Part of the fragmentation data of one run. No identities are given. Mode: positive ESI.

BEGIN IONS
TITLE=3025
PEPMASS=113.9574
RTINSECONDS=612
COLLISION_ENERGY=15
52.4572 25
68.3678 100
81.4491 30
END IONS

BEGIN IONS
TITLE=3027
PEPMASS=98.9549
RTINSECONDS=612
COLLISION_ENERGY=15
52.9012 16
58.0457 26
74.0406 17
75.8881 100
75.9832 20
78.0775 36
96.0981 21
END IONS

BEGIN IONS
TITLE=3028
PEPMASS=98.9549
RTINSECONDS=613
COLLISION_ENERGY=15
79.8048 100
END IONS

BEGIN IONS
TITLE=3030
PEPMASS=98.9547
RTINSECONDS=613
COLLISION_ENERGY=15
59.9148 81
70.0196 42
79.0285 81
80.0956 68
87.9493 100
91.9088 26
95.9015 28
END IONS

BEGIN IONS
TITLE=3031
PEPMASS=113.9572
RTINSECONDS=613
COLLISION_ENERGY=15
69.4775 51
74.8765 100
END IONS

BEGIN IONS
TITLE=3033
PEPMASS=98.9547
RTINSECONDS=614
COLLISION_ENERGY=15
59.7187 100
END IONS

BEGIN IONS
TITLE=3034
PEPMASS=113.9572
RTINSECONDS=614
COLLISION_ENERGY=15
110.2561 100
END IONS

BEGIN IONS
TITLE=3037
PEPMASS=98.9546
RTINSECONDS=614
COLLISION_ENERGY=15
55.0796 32
59.9055 42
63.9217 29
65.0168 57
69.8877 22
69.9463 26
73.8961 40
78.0586 51
84.0475 32
84.1082 23
85.9704 23
87.0150 26
87.9969 44
94.0483 18
96.1039 100
END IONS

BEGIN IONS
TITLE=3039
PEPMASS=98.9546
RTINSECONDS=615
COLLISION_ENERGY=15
96.4448 100
END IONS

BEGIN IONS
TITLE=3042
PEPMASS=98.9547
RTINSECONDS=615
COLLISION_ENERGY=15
55.9460 40
60.0462 100
67.9969 95
70.0507 44
72.0254 35
72.8745 35
74.8940 37
82.9807 79
83.8754 86
83.9127 44
84.0695 53
87.8842 49
END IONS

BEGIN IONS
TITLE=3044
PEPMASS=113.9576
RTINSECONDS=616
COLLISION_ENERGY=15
114.0368 100
END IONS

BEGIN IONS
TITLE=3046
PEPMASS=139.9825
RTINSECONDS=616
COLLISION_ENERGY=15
115.0467 100
END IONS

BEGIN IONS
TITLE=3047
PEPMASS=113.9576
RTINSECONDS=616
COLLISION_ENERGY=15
50.2775 100
102.9465 93
END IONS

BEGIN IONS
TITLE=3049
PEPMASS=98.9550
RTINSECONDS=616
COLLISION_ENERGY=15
56.0638 59
59.9683 28
61.0091 31
70.0116 17
71.0982 16
76.0988 19
76.9086 69
85.9621 52
87.9985 100
94.0716 18
95.0866 30
END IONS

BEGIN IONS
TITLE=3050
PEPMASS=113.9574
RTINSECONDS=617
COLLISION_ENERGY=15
60.0251 26
72.7489 79
88.8750 100
END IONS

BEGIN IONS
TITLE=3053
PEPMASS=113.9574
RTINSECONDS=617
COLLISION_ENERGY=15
113.0343 100
END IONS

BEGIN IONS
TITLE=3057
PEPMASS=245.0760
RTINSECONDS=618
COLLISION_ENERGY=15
91.0481 44
95.0800 41
106.0589 100
119.0641 24
119.0777 62
121.0830 59
128.0041 40
135.9083 37
141.0913 29
144.8971 65
162.0504 60
164.1370 87
186.7880 85
196.1913 38
203.0792 68
205.0432 71
213.0820 50
218.1569 66
229.1158 31
243.0773 21
END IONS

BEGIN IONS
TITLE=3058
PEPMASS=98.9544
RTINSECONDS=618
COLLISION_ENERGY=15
98.9114 100
END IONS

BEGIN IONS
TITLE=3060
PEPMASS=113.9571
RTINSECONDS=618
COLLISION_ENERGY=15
85.7283 52
90.0360 100
END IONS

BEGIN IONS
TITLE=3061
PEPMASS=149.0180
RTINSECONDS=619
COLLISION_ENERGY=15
77.0321 11
93.0265 32
93.0301 42
121.0230 100
149.0179 70
END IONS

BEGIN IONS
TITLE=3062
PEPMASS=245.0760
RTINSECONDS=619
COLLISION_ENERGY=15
109.9620 36
116.0496 82
116.9670 34
129.0638 88
153.8907 39
161.1036 57
162.8745 27
166.0906 36
178.9575 66
185.0438 96
185.1302 29
186.0693 34
187.1443 41
187.9236 41
188.0531 52
190.1384 100
195.9539 37
199.0351 91
212.0540 45
227.0648 27
227.0791 48
230.0862 39
END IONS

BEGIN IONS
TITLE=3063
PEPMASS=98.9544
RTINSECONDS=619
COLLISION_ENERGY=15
86.9763 100
END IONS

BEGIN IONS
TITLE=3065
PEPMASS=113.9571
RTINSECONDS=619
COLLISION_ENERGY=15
52.4540 95
60.2045 100
END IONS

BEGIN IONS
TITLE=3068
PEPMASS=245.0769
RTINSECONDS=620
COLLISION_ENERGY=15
64.0639 26
92.8977 19
121.0708 20
130.0688 14
170.8405 28
174.9971 26
176.9193 100
178.0742 28
186.8029 38
194.1071 14
201.1230 37
202.0714 13
205.0995 12
210.9885 16
214.8152 20
215.1072 9
226.0790 12
227.0705 9
229.0675 8
233.0930 32
234.1022 19
END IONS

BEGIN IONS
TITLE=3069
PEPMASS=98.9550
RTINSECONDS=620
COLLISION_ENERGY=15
63.2361 60
63.3141 64
68.8485 100
76.1498 68
81.7693 60
95.5999 84
END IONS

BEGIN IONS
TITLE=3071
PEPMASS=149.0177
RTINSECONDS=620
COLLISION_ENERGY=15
65.0324 48
77.0318 24
93.0283 62
103.0295 35
132.0608 58
149.0162 100
END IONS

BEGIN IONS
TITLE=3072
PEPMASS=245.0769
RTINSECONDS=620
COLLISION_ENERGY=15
107.0622 56
116.9828 29
129.0851 52
133.0710 67
134.0684 100
145.0967 75
163.1446 40
170.0477 63
194.9577 38
205.2122 42
206.1495 42
207.0619 46
209.0110 48
223.0460 60
226.0782 42
227.0824 38
END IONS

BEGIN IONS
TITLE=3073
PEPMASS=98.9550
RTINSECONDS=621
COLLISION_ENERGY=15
50.6909 100
END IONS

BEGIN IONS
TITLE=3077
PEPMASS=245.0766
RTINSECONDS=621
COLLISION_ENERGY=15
80.0206 14
91.0462 28
107.0252 18
107.1013 23
110.0743 32
120.0732 32
120.9654 22
134.0924 35
135.0417 17
143.0814 43
145.9827 14
151.0917 21
155.0613 32
163.0876 65
175.0722 38
180.0672 24
183.0674 100
186.0944 52
200.0748 17
203.0101 17
212.8409 17
220.2799 52
224.9761 32
227.0857 39
END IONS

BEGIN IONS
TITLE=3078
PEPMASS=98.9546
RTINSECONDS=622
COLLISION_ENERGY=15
52.8274 100
61.7050 100
END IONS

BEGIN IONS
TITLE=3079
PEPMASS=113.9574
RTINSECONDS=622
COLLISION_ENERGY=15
56.6015 100
61.0691 61
END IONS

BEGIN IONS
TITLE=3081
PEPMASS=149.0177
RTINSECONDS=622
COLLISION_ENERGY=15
51.3894 100
66.6554 34
81.5095 39
84.0747 32
92.0763 69
122.0227 90
END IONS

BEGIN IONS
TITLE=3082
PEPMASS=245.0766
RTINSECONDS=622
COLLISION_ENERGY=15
91.0453 49
110.0336 18
118.0503 58
118.9916 24
124.0790 22
134.9675 19
141.0653 50
146.0541 85
178.9618 71
186.0328 55
187.0837 19
190.0775 22
196.0846 37
197.0908 27
205.7806 100
212.0635 45
228.0716 40
229.0994 40
END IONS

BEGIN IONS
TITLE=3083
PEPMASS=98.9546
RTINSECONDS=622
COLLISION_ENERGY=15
54.3092 100
END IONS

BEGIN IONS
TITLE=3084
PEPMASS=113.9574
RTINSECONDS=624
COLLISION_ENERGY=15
62.6705 39
64.4821 100
END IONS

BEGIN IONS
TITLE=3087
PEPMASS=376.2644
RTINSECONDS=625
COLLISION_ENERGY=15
73.0904 4
94.9840 3
112.9463 4
118.9946 4
121.0613 8
126.0485 3
167.8076 4
179.0264 5
190.1146 3
191.1132 5
197.0404 5
208.1375 3
209.1255 15
218.1300 4
218.7641 3
239.0700 3
255.7830 3
264.0971 6
268.9314 3
275.0963 3
275.1743 8
275.8549 3
288.9909 3
292.2026 10
293.1871 20
296.1037 3
302.1862 14
303.1893 3
303.3392 3
304.1923 4
328.9286 3
337.9900 3
339.0299 3
358.2527 4
365.9769 3
376.2652 100
END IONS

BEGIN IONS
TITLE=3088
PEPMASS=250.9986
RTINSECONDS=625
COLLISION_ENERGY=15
56.0818 24
62.9548 34
80.9680 87
85.0215 59
98.9776 100
107.0779 69
117.0607 29
125.0175 54
127.0485 29
132.8998 25
139.1068 34
149.0541 50
152.8621 66
153.0865 41
161.1277 66
165.9035 28
168.9018 41
178.9310 43
181.1260 26
182.1029 22
188.0620 47
192.8459 22
198.8279 31
207.0416 40
212.9718 24
215.0865 76
216.0989 41
END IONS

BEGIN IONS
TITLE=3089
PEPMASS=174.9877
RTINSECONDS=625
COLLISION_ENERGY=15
106.0476 27
109.0955 36
133.0138 97
134.9975 31
135.0632 36
149.0168 100
END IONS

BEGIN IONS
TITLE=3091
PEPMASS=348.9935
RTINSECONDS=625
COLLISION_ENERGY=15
59.0252 7
61.0201 6
87.0564 70
113.0331 7
115.0511 48
115.0896 100
118.8839 8
139.0132 18
159.0407 18
180.9566 11
190.8335 7
193.0910 20
205.8582 11
219.0034 8
233.0107 26
237.0817 6
272.9763 24
308.0668 28
317.1007 20
336.7599 12
348.9954 7
END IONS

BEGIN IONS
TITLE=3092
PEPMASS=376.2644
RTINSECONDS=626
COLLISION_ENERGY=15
57.0648 1
98.0982 1
121.0070 1
137.0037 1
149.0741 1
150.0836 1
161.0826 1
179.0263 2
179.0352 1
191.1159 2
195.0242 1
196.9231 1
203.8897 2
208.1394 3
209.1252 4
218.1254 3
219.0605 1
219.1329 2
222.0095 2
227.1975 1
228.1079 1
239.0678 1
275.1738 8
276.1748 2
288.1286 1
292.2002 6
293.1818 3
293.1873 6
293.1990 2
293.7237 1
295.1974 5
302.1889 17
303.1947 6
336.1969 1
369.9992 2
376.2654 100
END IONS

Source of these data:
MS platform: Waters SYNAPT G2-S
